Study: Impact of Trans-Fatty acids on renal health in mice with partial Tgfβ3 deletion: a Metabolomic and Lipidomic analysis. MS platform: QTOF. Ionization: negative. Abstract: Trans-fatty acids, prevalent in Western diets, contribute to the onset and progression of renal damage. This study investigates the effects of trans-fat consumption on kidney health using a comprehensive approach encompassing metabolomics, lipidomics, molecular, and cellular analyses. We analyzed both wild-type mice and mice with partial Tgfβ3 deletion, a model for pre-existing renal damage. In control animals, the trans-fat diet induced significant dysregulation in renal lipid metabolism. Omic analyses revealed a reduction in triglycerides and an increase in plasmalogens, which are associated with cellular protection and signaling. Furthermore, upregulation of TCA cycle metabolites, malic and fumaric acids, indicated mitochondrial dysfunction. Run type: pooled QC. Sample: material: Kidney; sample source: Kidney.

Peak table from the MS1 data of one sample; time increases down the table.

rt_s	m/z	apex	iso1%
1585	411.882	8.9e2	-
1586	129.938	1.1e3	-
1586	134.988	9.7e2	-
1587	204.956	1.5e3	-
1587	174.908	9.4e2	-
1588	128.997	9.7e2	-
1589	1024.939	1.1e3	-
1589	294.886	1.0e3	-
1589	1088.925	8.9e2	-
1590	236.928	1.2e3	-
1591	86.977	1.5e3	-
1591	306.916	1.2e3	-
1591	105.014	1.2e3	-
1592	806.978	1.1e3	-
1594	137.902	1.0e3	-
1594	385.980	9.5e2	-
1595	154.991	1.6e3	-
1595	289.936	1.4e3	-
1595	340.204	1.1e3	-
1595	233.930	1.0e3	-
1596	462.878	1.4e3	-
1596	204.956	1.3e3	-
1596	299.934	1.1e3	-
1596	293.987	1.0e3	-
1596	233.945	9.9e2	-
1596	191.931	9.7e2	-
1596	155.915	9.0e2	-
1597	158.893	2.4e3	-
1597	199.900	1.1e3	-
1597	254.932	1.1e3	-
1597	170.871	1.1e3	-
1597	152.898	9.6e2	-
1599	143.937	1.6e3	-
1599	114.949	9.0e2	-
1600	712.837	1.0e3	-
1600	610.970	1.0e3	-
1601	178.953	1.5e3	-
1601	324.888	1.1e3	-
1602	92.921	3.4e3	-
1602	191.948	2.4e3	-
